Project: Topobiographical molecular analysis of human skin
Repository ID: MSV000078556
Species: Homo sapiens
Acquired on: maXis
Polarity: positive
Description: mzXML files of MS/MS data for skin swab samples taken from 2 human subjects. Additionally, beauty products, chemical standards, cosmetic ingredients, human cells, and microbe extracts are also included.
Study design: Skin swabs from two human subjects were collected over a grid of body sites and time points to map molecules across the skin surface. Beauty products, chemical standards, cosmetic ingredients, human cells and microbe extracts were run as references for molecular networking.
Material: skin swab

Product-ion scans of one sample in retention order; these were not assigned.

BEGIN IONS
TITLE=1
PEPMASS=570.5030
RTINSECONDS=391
95.085 206
109.097 99
125.098 125
131.066 112
133.088 291
155.107 107
178.110 103
200.127 121
221.135 157
222.138 99
227.149 99
231.135 103
243.152 99
265.162 107
269.228 112
271.260 148
276.155 197
279.210 103
309.097 134
311.199 125
315.286 157
345.248 99
371.228 296
372.232 107
403.224 103
472.722 112
480.805 112
503.318 157
509.420 103
515.198 103
536.375 107
538.344 152
553.430 999
554.435 430
555.441 103
568.441 332
END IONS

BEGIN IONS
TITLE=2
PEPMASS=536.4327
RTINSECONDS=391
166.126 277
176.120 255
177.111 377
241.134 289
245.142 322
248.078 410
261.107 277
267.053 322
280.942 255
309.078 255
313.212 266
436.780 410
437.282 311
439.668 266
453.287 277
483.363 311
483.857 277
495.340 388
505.354 266
521.332 266
527.875 999
528.380 433
529.887 311
530.353 588
530.858 311
533.352 410
534.335 533
534.854 555
END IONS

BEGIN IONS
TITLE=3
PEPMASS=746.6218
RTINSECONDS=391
125.096 510
155.087 775
159.111 469
159.146 449
177.110 775
210.118 469
211.142 489
217.103 449
221.135 816
229.148 469
243.167 469
269.244 449
281.140 551
299.172 489
309.186 632
311.217 469
316.299 489
337.107 510
344.163 489
365.139 489
395.322 551
413.271 428
433.244 489
444.106 754
451.279 428
468.353 449
486.320 510
491.298 469
500.356 489
560.255 469
597.441 510
707.443 469
728.524 489
729.535 816
730.529 551
744.542 999
END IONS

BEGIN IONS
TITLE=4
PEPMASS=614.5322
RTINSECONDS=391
125.060 168
125.132 148
133.088 393
135.120 155
152.078 148
155.178 155
169.060 168
173.091 161
177.112 309
181.192 161
203.179 155
219.200 142
222.014 180
223.156 142
225.115 142
243.150 155
276.152 148
295.227 161
316.295 200
337.104 703
338.113 264
371.170 148
407.277 155
415.247 200
416.259 238
419.360 155
425.247 148
453.736 161
561.375 206
578.916 180
595.446 277
597.453 716
607.758 155
612.357 148
612.471 999
612.896 148
END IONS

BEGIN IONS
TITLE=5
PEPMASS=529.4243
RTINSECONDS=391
133.086 107
149.097 107
195.127 111
205.199 128
245.139 111
254.146 124
299.251 115
301.715 107
307.186 107
315.302 107
317.270 107
318.208 102
320.190 115
386.791 111
402.270 111
428.760 107
429.196 107
431.328 107
439.254 111
446.295 102
477.343 128
496.375 102
509.407 316
510.401 222
513.336 128
520.872 162
521.377 115
525.666 115
526.247 141
526.293 141
526.433 999
527.251 179
527.326 124
527.435 670
527.706 111
527.878 521
END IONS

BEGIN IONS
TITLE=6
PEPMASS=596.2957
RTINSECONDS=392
105.033 298
106.037 29
133.087 59
149.060 742
150.063 57
151.070 28
163.076 999
164.079 110
177.115 26
193.086 465
194.089 74
221.116 120
222.120 40
341.102 377
342.105 110
369.131 130
370.137 33
371.147 30
399.142 86
400.147 41
401.149 20
415.255 45
561.377 21
594.332 23
END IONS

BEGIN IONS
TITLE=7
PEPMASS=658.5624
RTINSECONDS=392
124.082 129
133.106 134
143.084 134
173.133 129
177.111 237
183.213 124
195.975 129
205.940 124
211.090 139
221.137 268
253.170 124
265.162 185
287.180 129
291.183 139
306.155 134
308.222 124
309.088 129
309.186 196
309.266 124
338.173 129
365.138 175
385.193 124
397.186 149
407.312 124
425.137 144
451.328 160
467.298 201
504.237 129
601.194 165
627.418 144
639.459 170
640.439 227
641.483 999
642.489 257
656.417 170
656.494 500
END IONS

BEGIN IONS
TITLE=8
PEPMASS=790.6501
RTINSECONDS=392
95.046 284
106.073 297
115.076 338
133.087 486
145.104 621
158.968 311
176.062 324
185.092 311
189.968 392
197.992 311
200.149 297
201.155 365
203.162 297
211.171 351
241.146 324
265.166 540
277.080 311
277.164 284
280.214 284
310.201 338
365.137 297
419.185 338
445.285 311
468.297 338
483.385 351
491.977 297
497.292 311
511.370 311
525.297 284
533.325 284
643.384 324
696.376 297
773.554 999
774.548 635
787.457 297
788.563 419
END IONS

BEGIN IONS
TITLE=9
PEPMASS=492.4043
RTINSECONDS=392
121.103 103
133.088 127
155.097 238
177.111 139
199.124 111
232.131 103
239.239 103
299.237 103
299.741 103
301.733 119
345.735 123
384.236 214
389.235 107
392.755 194
395.233 159
396.224 111
401.912 103
437.316 107
439.819 103
462.874 107
473.355 159
478.414 119
482.860 103
483.852 959
484.349 999
484.855 246
485.346 186
485.862 107
486.328 650
486.826 250
489.286 119
489.369 135
490.308 238
490.812 119
END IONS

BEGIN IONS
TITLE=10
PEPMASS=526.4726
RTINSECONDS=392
127.143 121
133.084 311
177.112 340
178.118 105
193.121 113
207.052 113
215.090 101
221.137 162
225.153 158
227.126 235
227.238 166
239.156 101
240.120 105
243.159 117
245.137 287
246.138 150
269.177 125
280.198 101
287.190 222
305.210 162
305.245 101
309.188 113
315.288 267
327.201 659
337.272 214
352.288 113
419.152 101
445.293 129
489.377 141
491.369 154
507.382 255
508.388 117
509.337 113
509.401 999
510.406 202
524.420 162
END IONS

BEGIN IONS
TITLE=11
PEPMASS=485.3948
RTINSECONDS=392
102.070 95
133.085 248
177.113 191
199.122 89
219.135 105
221.135 121
227.241 124
230.157 92
265.166 137
271.259 115
276.154 146
283.176 115
284.172 92
288.190 118
333.185 121
334.091 86
384.231 184
392.747 439
393.229 102
393.253 130
395.231 92
407.337 474
408.337 121
420.236 99
465.374 251
466.383 219
468.324 150
476.843 458
477.335 258
479.319 111
479.825 134
480.325 99
482.408 999
483.301 130
483.406 321
483.850 544
END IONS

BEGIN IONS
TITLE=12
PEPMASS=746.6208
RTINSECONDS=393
97.100 222
101.056 188
122.097 222
125.132 188
131.088 196
133.086 495
160.993 222
177.109 333
209.099 222
221.134 299
222.118 188
224.921 256
225.034 188
242.966 205
249.047 188
284.269 205
329.221 239
352.206 213
360.206 205
483.366 837
484.371 700
506.557 239
507.595 222
519.386 290
530.899 205
547.327 316
560.575 222
605.393 196
686.521 231
727.385 222
729.530 999
730.541 521
731.551 316
744.446 231
744.541 470
745.085 248
END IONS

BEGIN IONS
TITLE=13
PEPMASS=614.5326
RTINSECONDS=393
95.083 142
105.034 127
113.133 113
118.096 127
133.087 171
135.118 118
143.064 118
174.076 132
177.110 343
183.209 113
197.143 152
199.124 225
221.137 215
265.185 122
277.260 132
298.739 122
309.043 118
309.194 157
313.269 113
315.292 113
337.104 353
338.104 250
343.124 113
397.250 113
398.801 113
399.210 113
408.813 137
415.251 504
528.323 142
565.992 127
595.441 210
596.438 171
597.458 999
598.456 436
599.463 176
612.462 367
END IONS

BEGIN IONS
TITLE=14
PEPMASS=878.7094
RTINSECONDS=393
102.070 385
105.070 241
133.087 409
141.118 253
160.993 241
163.142 253
233.110 253
241.125 289
249.042 265
252.169 253
257.108 313
276.205 253
284.189 265
289.181 277
309.181 253
331.152 253
439.060 277
456.043 253
462.126 241
483.341 313
505.305 253
538.346 241
540.216 253
583.936 241
649.866 313
652.220 241
668.338 301
685.855 253
722.364 325
734.303 301
749.727 277
765.360 313
848.351 241
861.619 999
862.612 662
874.522 289
END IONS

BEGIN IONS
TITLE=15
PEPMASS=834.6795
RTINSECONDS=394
109.063 203
161.119 230
173.073 221
173.094 203
177.008 203
177.112 636
205.125 212
223.150 336
227.237 194
243.150 265
265.162 318
266.920 221
301.163 265
307.172 203
309.187 380
310.191 203
315.293 380
325.261 248
330.239 239
340.940 203
350.220 256
353.210 203
427.145 557
477.297 203
493.297 203
494.361 203
509.263 212
525.407 203
592.959 256
751.503 274
808.435 212
816.499 239
817.591 999
818.590 292
827.106 212
832.529 212
END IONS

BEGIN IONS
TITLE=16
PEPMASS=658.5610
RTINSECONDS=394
89.059 103
91.050 85
117.092 240
124.996 89
127.147 144
133.084 214
135.099 107
135.117 136
149.061 85
163.114 89
177.113 144
195.120 92
207.117 92
221.138 177
263.120 85
265.161 89
271.263 155
276.159 85
279.167 92
309.193 229
315.281 221
365.133 92
374.030 92
389.286 96
420.203 96
436.169 96
460.290 107
483.393 136
535.421 192
536.562 111
639.461 111
641.484 999
642.485 387
655.382 92
656.437 129
656.491 155
END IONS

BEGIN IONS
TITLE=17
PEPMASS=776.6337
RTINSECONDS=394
117.092 121
133.085 224
177.112 322
183.209 107
221.140 117
257.253 205
265.168 602
266.176 107
273.193 117
275.192 121
287.052 112
301.278 261
353.216 140
354.216 107
365.136 210
367.179 117
397.239 215
417.290 107
441.270 131
465.393 126
546.226 112
575.553 121
591.366 261
595.266 107
609.451 112
662.353 107
691.395 107
710.174 107
717.419 117
729.533 117
759.549 999
760.550 415
761.546 135
773.478 117
773.569 495
774.566 275
END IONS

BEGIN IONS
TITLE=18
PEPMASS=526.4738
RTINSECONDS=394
133.085 228
134.095 83
163.111 100
175.093 68
177.112 213
184.214 111
210.112 71
221.136 299
227.127 219
245.140 239
246.141 71
271.257 83
283.172 71
298.169 68
301.719 68
304.797 68
309.193 80
314.801 68
315.289 94
325.868 80
327.199 407
328.208 108
337.276 165
338.270 71
369.961 71
404.715 71
425.916 80
454.499 68
469.477 77
494.315 111
505.305 77
505.787 77
507.386 245
509.404 999
510.408 356
511.417 154
END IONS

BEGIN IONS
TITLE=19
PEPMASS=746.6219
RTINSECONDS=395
133.086 394
156.091 105
177.110 145
183.218 105
221.137 167
265.166 180
271.260 180
315.313 145
316.285 101
326.183 105
327.211 114
333.728 127
334.986 118
353.218 145
365.094 114
371.224 223
379.223 101
382.210 118
428.153 153
428.888 114
433.245 110
465.387 105
466.900 140
479.245 101
484.375 184
535.370 105
547.330 167
579.464 101
593.763 114
629.656 131
685.511 101
725.976 127
728.539 118
729.536 999
730.538 662
731.523 241
END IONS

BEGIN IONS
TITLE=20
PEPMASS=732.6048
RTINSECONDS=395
113.133 93
117.090 93
133.085 297
160.104 97
162.117 104
173.081 104
175.097 136
177.116 233
199.121 90
201.113 133
221.139 258
240.184 97
257.249 287
265.164 115
301.275 265
302.273 100
309.192 140
310.189 90
316.292 97
337.102 97
353.220 122
355.278 93
358.860 107
365.138 93
366.138 133
505.099 100
529.329 107
547.338 150
653.627 107
695.479 115
715.520 999
716.520 548
717.516 100
729.531 455
730.429 107
730.537 158
END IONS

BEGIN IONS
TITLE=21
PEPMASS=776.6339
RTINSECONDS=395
109.101 258
110.073 279
115.076 247
127.979 301
133.086 537
137.057 247
177.115 774
221.129 301
224.152 258
243.145 462
257.150 258
257.255 269
265.162 387
271.264 333
301.270 452
309.194 258
310.190 473
311.203 441
315.193 312
362.731 258
399.230 279
428.270 279
433.271 269
441.275 376
571.250 269
591.367 398
628.938 269
660.333 258
685.495 279
759.548 559
760.546 623
761.540 279
770.037 269
771.520 301
773.561 999
774.567 462
END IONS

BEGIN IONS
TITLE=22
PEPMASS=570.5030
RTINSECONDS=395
105.031 52
109.099 57
133.086 214
164.118 61
172.994 61
177.111 264
178.111 61
183.204 84
189.039 92
221.138 193
243.157 59
244.179 52
265.164 145
271.266 84
279.230 52
297.201 52
315.288 172
316.305 52
328.169 52
371.228 290
372.233 92
420.244 55
446.935 61
472.278 101
480.804 55
493.314 59
500.191 61
510.415 63
510.974 55
538.346 52
538.840 52
551.411 94
553.428 999
554.435 556
555.436 88
568.452 168
END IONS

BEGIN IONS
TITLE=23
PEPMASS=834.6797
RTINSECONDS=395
101.060 230
125.136 241
131.068 253
133.091 551
143.085 505
147.123 241
179.074 253
192.147 230
195.118 230
201.059 241
219.121 253
221.141 482
231.196 230
238.026 241
241.079 298
268.081 287
333.212 310
333.307 253
334.200 241
365.128 253
371.216 241
427.147 253
486.331 276
510.260 241
587.284 241
599.328 276
624.284 298
624.811 264
731.165 241
736.492 264
817.583 999
818.590 436
819.602 459
820.566 287
831.565 390
832.598 494
END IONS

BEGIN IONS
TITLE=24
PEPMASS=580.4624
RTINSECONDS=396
102.068 247
117.093 447
124.081 476
133.084 495
144.078 514
163.075 390
177.111 352
224.125 285
261.131 257
265.163 409
342.763 476
361.128 828
459.189 371
480.802 399
512.251 257
561.321 285
571.907 999
572.405 913
572.910 409
573.428 276
574.381 352
574.874 361
575.372 352
577.303 533
577.366 352
577.425 780
578.075 266
578.416 409
578.876 276
END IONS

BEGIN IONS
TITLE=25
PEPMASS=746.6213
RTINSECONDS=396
131.067 115
132.068 102
133.087 171
141.163 90
149.061 90
177.110 162
192.098 98
213.120 94
221.134 102
221.982 94
223.159 94
228.156 98
252.175 107
271.267 124
280.098 102
307.148 94
309.187 107
315.281 188
316.299 154
341.270 158
353.208 94
359.322 98
377.336 98
473.898 102
503.331 124
547.332 141
560.956 115
714.472 94
727.455 94
729.535 999
730.540 423
731.549 162
738.646 94
743.425 102
744.011 94
744.360 115
END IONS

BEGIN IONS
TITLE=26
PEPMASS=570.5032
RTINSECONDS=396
131.068 58
133.086 242
155.099 60
177.111 202
183.206 91
221.139 67
222.135 65
227.239 74
265.163 84
271.260 120
272.265 62
283.258 60
285.192 62
290.237 60
291.203 65
298.738 60
299.148 65
315.287 98
320.755 67
341.138 74
342.774 60
359.308 98
371.226 461
372.233 60
386.799 62
419.352 65
455.194 65
473.297 62
480.799 70
509.400 67
538.339 175
538.842 98
553.432 999
554.432 245
555.438 125
568.439 84
END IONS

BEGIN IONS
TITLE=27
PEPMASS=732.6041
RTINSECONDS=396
99.117 280
131.072 333
133.080 333
142.078 293
157.099 360
161.116 280
177.111 733
185.132 306
215.107 293
219.121 306
221.137 506
252.178 333
261.122 320
262.167 306
265.156 693
281.014 320
301.271 506
311.199 320
392.320 333
393.199 333
397.232 320
416.072 293
441.300 346
518.616 320
548.344 333
559.220 293
559.370 293
576.269 293
580.405 320
597.465 453
602.389 293
715.523 733
717.473 293
729.438 466
729.529 666
730.540 999
END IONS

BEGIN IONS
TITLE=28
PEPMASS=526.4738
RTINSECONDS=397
97.100 42
117.090 55
127.151 53
133.085 234
134.089 54
139.052 37
166.096 53
177.113 93
183.206 40
195.118 63
221.137 152
222.144 47
227.120 37
231.154 37
239.146 72
243.133 40
265.163 42
271.264 87
272.263 54
279.204 37
283.179 59
309.192 53
315.288 62
327.200 490
328.202 76
329.208 45
428.271 74
436.768 38
465.375 64
494.322 49
507.379 127
508.380 54
509.405 999
510.410 248
511.413 57
512.407 39
END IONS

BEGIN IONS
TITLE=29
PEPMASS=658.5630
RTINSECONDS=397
113.136 94
131.072 66
133.085 144
137.096 40
177.111 147
221.138 75
227.128 66
227.239 80
239.158 54
249.166 58
265.167 59
271.268 70
308.844 45
315.290 126
316.295 53
331.234 40
353.223 54
359.317 112
362.973 43
365.140 85
397.235 88
403.346 56
459.233 40
459.278 151
460.281 59
481.267 40
491.393 58
507.372 40
509.410 42
561.395 48
597.461 72
640.415 42
641.484 999
642.490 365
643.490 128
656.498 46
END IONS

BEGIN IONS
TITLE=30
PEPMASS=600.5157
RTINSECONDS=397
133.086 185
134.090 32
161.119 51
177.112 129
213.218 73
221.136 125
223.152 27
257.249 182
258.250 31
265.163 96
268.185 33
273.190 31
301.272 154
302.277 76
309.190 37
316.285 31
327.203 31
353.218 52
354.224 29
365.138 51
371.225 39
397.244 36
407.337 31
415.255 128
433.346 27
451.355 27
494.298 41
495.303 32
495.391 43
517.377 146
583.442 999
584.444 321
585.448 80
593.915 33
597.449 27
598.463 39
END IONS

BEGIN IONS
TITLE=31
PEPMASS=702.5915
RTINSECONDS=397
117.087 83
133.084 196
139.033 83
153.091 80
158.127 100
163.076 182
163.111 93
175.097 80
177.116 252
183.213 153
212.137 83
217.144 86
221.141 116
223.129 90
260.229 83
265.165 189
269.956 86
286.180 96
295.709 116
309.194 109
310.196 159
315.285 143
359.418 100
365.136 534
395.923 86
400.331 86
421.355 116
427.152 100
503.310 153
597.453 96
598.452 93
605.426 103
685.507 999
686.507 411
687.517 116
699.457 103
END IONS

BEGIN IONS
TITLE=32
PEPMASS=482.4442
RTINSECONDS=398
102.066 72
103.038 40
109.103 40
111.041 42
124.079 42
131.068 53
133.088 388
134.112 40
146.092 71
155.100 96
177.114 361
188.098 42
195.125 66
199.123 154
202.134 46
221.139 154
227.235 64
239.147 72
271.259 106
277.161 48
283.175 406
315.287 103
371.215 43
377.318 55
381.198 59
384.233 85
384.739 101
417.270 45
429.312 50
450.781 51
459.280 77
462.103 58
463.362 90
465.378 999
466.387 268
467.380 75
END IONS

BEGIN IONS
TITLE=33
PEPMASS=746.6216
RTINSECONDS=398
105.026 115
115.070 140
117.090 125
133.088 400
141.167 135
153.103 135
160.920 135
161.121 190
177.110 340
190.124 115
205.136 130
219.119 170
221.132 220
241.079 120
263.149 185
265.160 235
271.264 185
273.177 120
277.191 150
278.082 120
283.182 120
283.260 185
295.189 120
313.195 125
315.207 140
315.292 135
338.850 130
353.216 145
407.499 130
441.287 120
549.646 145
604.753 125
696.754 130
729.038 150
729.535 999
730.536 565
END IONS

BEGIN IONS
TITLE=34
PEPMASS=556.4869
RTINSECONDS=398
113.132 24
117.090 21
131.070 27
133.086 199
161.116 26
169.193 30
177.113 186
178.113 24
213.222 62
221.138 147
239.150 22
257.247 148
258.251 31
265.163 73
271.266 20
283.177 60
301.274 119
302.276 63
309.185 40
327.204 36
371.227 170
372.234 46
407.333 24
451.358 49
458.789 35
495.398 27
539.415 999
540.419 281
541.424 113
542.420 22
549.890 62
550.392 35
553.429 24
END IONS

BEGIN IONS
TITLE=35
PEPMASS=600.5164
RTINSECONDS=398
112.122 52
117.090 100
133.085 227
169.195 79
177.111 316
178.113 96
179.128 68
183.214 48
213.220 57
214.223 73
221.139 186
232.198 77
239.149 95
257.249 132
261.115 98
265.165 93
301.275 107
309.191 132
315.284 52
327.200 64
365.138 107
371.230 125
397.246 54
415.253 241
441.241 46
495.378 59
502.812 80
509.416 70
517.371 93
539.421 147
583.441 999
584.445 386
585.447 148
593.914 100
597.455 84
598.469 102
END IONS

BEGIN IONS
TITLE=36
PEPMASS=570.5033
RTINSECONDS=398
127.150 29
133.084 146
134.089 30
139.113 21
151.038 21
161.115 27
177.112 150
221.135 78
228.246 21
239.147 37
265.163 70
266.166 27
270.253 21
271.264 68
283.170 40
309.193 52
315.289 59
316.289 25
327.205 53
337.106 31
371.227 324
372.231 82
403.353 31
465.379 53
491.752 21
509.411 49
510.412 27
538.347 29
553.430 999
554.433 340
555.437 74
556.433 31
559.699 21
END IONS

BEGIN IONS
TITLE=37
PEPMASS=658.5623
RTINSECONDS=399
133.087 96
157.089 46
159.116 39
177.111 80
183.210 69
189.039 68
215.146 44
221.138 79
239.169 41
246.096 41
247.174 39
265.159 113
267.174 68
271.260 110
277.217 44
309.191 80
315.290 93
337.112 39
353.214 63
397.240 99
415.256 63
441.216 46
441.273 54
459.279 225
460.286 65
471.732 46
521.749 41
543.383 84
561.399 221
562.406 63
597.334 44
641.482 999
642.486 298
643.487 49
655.948 43
656.921 43
END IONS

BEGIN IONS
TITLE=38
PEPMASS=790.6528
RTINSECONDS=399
101.098 76
133.082 79
134.087 73
177.119 76
183.212 70
211.093 76
219.120 76
221.145 162
227.052 79
227.130 79
271.265 92
309.192 144
315.129 76
355.193 76
365.139 76
389.874 150
399.253 73
410.209 82
410.499 82
445.280 73
463.893 89
466.801 82
469.903 98
529.328 73
529.909 89
530.257 73
547.337 73
554.285 76
581.253 76
640.327 73
773.567 999
774.570 394
775.561 162
776.557 144
777.570 110
787.213 73
END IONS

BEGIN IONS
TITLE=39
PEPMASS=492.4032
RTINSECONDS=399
102.069 90
133.087 133
177.114 98
221.138 129
257.244 64
265.124 57
265.167 67
284.155 52
301.277 55
315.286 59
327.201 86
384.239 147
384.736 83
385.250 81
386.792 64
392.750 202
393.249 140
393.763 100
395.223 233
395.727 148
440.331 52
475.331 62
483.849 999
484.353 626
484.861 181
485.346 52
486.329 478
486.829 198
487.326 64
489.367 129
490.325 64
END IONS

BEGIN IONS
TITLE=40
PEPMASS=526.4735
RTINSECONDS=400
127.147 21
133.086 154
134.090 23
177.112 122
183.211 24
221.138 101
227.128 33
239.146 22
265.165 29
271.264 50
283.176 38
309.192 39
315.291 79
327.201 353
328.205 56
329.208 20
507.375 31
509.404 999
510.407 274
511.410 77
END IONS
